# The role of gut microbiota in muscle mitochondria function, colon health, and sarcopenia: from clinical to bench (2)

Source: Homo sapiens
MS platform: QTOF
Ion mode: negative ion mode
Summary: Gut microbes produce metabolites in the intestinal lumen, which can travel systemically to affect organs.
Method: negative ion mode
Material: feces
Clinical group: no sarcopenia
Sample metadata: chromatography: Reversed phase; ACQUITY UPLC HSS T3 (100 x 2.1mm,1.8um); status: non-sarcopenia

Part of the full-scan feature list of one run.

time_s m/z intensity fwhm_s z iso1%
41 61.989 2.1e3 4 - -
41 365.031 1.9e3 2 1 25
41 283.028 4.7e3 3 1 18
41 143.991 4.3e3 3 - -
41 227.101 2.0e3 3 - -
41 980.013 1.9e3 4 - -
41 116.973 1.6e3 3 - -
42 201.025 1.9e4 3 1 15
42 223.020 3.9e3 3 - -
42 305.023 2.8e3 3 - -
42 402.999 2.7e3 2 - -
42 478.982 2.6e3 2 1 23
42 463.008 2.1e3 3 - -
42 381.004 2.0e3 3 - -
42 500.976 1.7e3 2 - -
42 141.017 8.9e4 3 1 3
42 156.991 2.1e4 3 1 4
42 59.015 1.7e4 3 - -
42 320.997 4.6e3 2 - -
42 418.973 4.1e3 2 - -
42 336.970 4.1e3 2 - -
42 434.947 3.1e3 2 - -
42 238.994 2.7e3 2 - -
42 299.003 2.1e3 3 1 19
42 516.950 2.0e3 2 - -
42 396.979 1.6e3 2 - -
43 145.098 4.1e3 4 - -
43 314.901 1.7e3 2 - -
44 178.972 3.5e3 3 - -
44 79.958 2.2e3 3 - -
44 194.946 1.8e3 4 - -
44 214.048 1.5e3 3 - -
44 78.960 1.3e5 2 - -
44 96.969 8.1e4 2 - -
44 132.031 1.3e4 2 - -
44 240.018 1.0e4 2 1 7
44 193.035 7.3e3 2 - -
44 222.008 6.2e3 2 - -
44 216.927 1.8e3 2 - -
44 232.901 1.7e3 2 - -
44 253.056 1.5e3 2 - -
44 259.963 1.5e3 2 - -
45 146.046 6.1e4 2 1 4
45 110.985 1.1e4 3 - -
45 102.056 9.8e3 2 - -
45 215.033 7.5e3 2 - -
45 128.036 4.1e3 2 - -
45 185.022 3.5e3 2 - -
45 87.010 1.7e3 3 - -
45 195.051 1.7e3 2 - -
45 85.030 1.5e3 9 - -
45 120.064 1.7e4 2 - -
45 300.127 3.6e3 2 - -
45 118.051 2.9e3 3 - -
45 104.036 2.2e3 4 - -
45 174.088 1.9e3 6 - -
45 217.030 1.8e3 2 - -
45 145.062 1.7e3 3 - -
45 325.161 1.5e3 2 - -
46 179.056 3.2e3 6 - -
46 184.002 2.9e3 4 - -
46 131.082 2.7e3 5 - -
46 168.028 2.7e3 3 - -
46 113.025 2.7e3 8 - -
46 266.004 1.5e3 4 - -
47 141.017 4.9e4 2 1 3
47 156.991 2.1e4 2 1 4
47 59.015 1.9e4 3 1 2
47 201.025 6.8e3 3 1 20
47 434.947 2.5e3 2 - -
47 336.970 2.1e3 2 - -
47 320.996 2.0e3 2 - -
47 238.993 1.8e3 2 - -
47 418.973 1.8e3 2 - -
47 223.020 1.6e3 2 - -
48 183.126 2.3e3 2 - -
48 198.075 1.8e3 2 - -
48 114.056 6.2e3 2 - -
48 119.035 5.5e3 2 - -
48 89.025 5.1e3 7 - -
48 100.041 3.4e3 2 - -
48 101.025 3.3e3 4 - -
48 231.099 3.1e3 4 - -
48 71.015 2.0e3 6 - -
48 220.082 1.7e3 2 - -
48 244.166 1.6e3 3 - -
49 116.072 1.0e4 3 - -
49 159.078 2.9e3 3 - -
49 173.093 2.8e3 2 - -
49 142.051 2.3e3 2 - -
49 187.108 2.0e3 2 - -
49 202.072 6.8e4 2 1 6
49 158.046 1.9e4 2 1 6
49 160.062 1.3e4 2 1 5
49 172.062 1.1e4 2 - -
49 128.036 7.7e3 4 1 5
49 290.088 6.3e3 5 1 12
49 423.161 3.9e3 2 - -
49 260.078 3.2e3 3 - -
49 244.092 2.8e3 3 - -
49 200.056 2.7e3 7 - -
49 217.119 2.1e3 2 - -
49 334.075 2.1e3 2 - -
50 174.041 3.4e4 2 1 6
50 130.051 7.9e3 2 - -
50 88.041 5.6e3 3 - -
50 225.007 4.1e3 3 - -
50 132.031 2.8e3 2 - -
50 193.035 2.2e3 3 - -
50 256.059 1.9e3 3 - -
50 145.014 1.5e3 2 - -
50 194.997 3.3e4 3 1 5
50 240.018 5.2e3 4 - -
50 115.004 4.6e3 3 - -
50 191.056 3.9e3 3 - -
50 177.040 2.5e3 3 - -
50 356.146 2.2e3 3 - -
50 115.040 1.9e3 3 - -
50 245.114 1.8e3 3 - -
51 78.960 8.1e4 10 - -
51 184.073 1.6e4 2 - -
51 140.083 9.2e3 2 1 7
51 133.015 8.9e3 3 1 4
51 110.985 4.3e3 4 - -
51 188.003 3.9e3 3 - -
51 251.077 3.9e3 3 - -
51 128.072 3.6e3 3 - -
51 306.083 2.8e3 3 - -
51 80.965 2.7e3 4 - -
51 175.071 2.6e3 3 - -
51 87.009 2.4e3 4 - -
51 175.025 2.4e3 3 - -
51 132.067 2.4e3 2 - -
51 241.002 2.1e3 3 - -
51 246.099 2.1e3 2 - -
51 252.074 2.0e3 2 - -
51 131.035 2.0e3 3 - -
51 185.022 2.0e3 3 - -
51 305.087 1.6e3 3 - -
51 161.045 1.5e3 7 - -
51 222.008 4.1e3 8 1 11
51 147.030 3.4e3 3 - -
51 323.098 3.1e3 3 1 14
51 275.125 2.1e3 3 - -
51 233.066 1.7e3 3 - -
51 152.986 1.6e3 2 - -
51 231.051 1.5e3 3 - -
52 188.056 2.3e4 2 1 6
52 197.068 3.1e3 4 - -
52 144.066 2.4e3 2 - -
52 189.041 1.6e3 5 - -
52 135.031 1.9e3 5 - -
53 111.020 1.6e3 6 - -
53 151.026 2.9e3 6 - -
53 217.003 2.2e3 3 - -
53 61.989 1.8e3 13 - -
53 201.025 1.5e3 3 - -
55 146.966 1.4e3 6 - -
58 96.969 3.1e4 14 - -
61 159.066 1.0e4 4 1 6
65 219.846 1.5e3 3 - -
66 197.808 5.9e3 2 - -
66 195.811 5.2e3 2 - -
66 160.842 3.8e3 2 - -
66 162.840 3.6e3 2 - -
66 199.805 2.6e3 2 - -
66 187.108 1.6e3 3 - -
67 96.962 7.6e4 5 - -
67 135.031 1.6e4 2 1 5
67 197.068 4.2e3 3 - -
67 275.125 3.4e3 2 1 14
67 238.986 3.3e3 4 1 11
67 122.025 3.1e3 2 - -
67 144.066 2.9e3 2 - -
67 61.989 2.8e3 4 - -
67 78.035 2.7e3 2 - -
67 356.146 2.7e3 3 - -
67 228.099 2.6e3 2 - -
67 128.036 2.5e3 3 - -
67 111.020 2.3e3 2 - -
67 252.074 2.0e3 2 - -
67 98.957 2.0e3 52 - -
67 185.068 1.5e3 2 - -
67 142.062 1.5e3 2 - -
67 102.056 1.4e3 3 - -
68 188.056 3.1e4 2 1 5
68 180.067 4.6e3 3 1 11
68 323.098 1.6e3 2 - -
68 151.026 2.7e4 3 1 4
68 108.020 1.6e3 3 - -
70 200.056 2.1e3 5 - -
70 245.114 1.9e3 6 - -
71 168.047 2.8e3 3 - -
71 159.067 8.8e4 3 1 4
71 113.025 2.1e3 8 - -
72 175.025 6.5e4 3 1 4
72 157.014 2.6e4 3 1 5
72 130.088 1.9e4 3 1 6
72 87.046 5.9e3 3 - -
72 131.035 4.9e3 3 - -
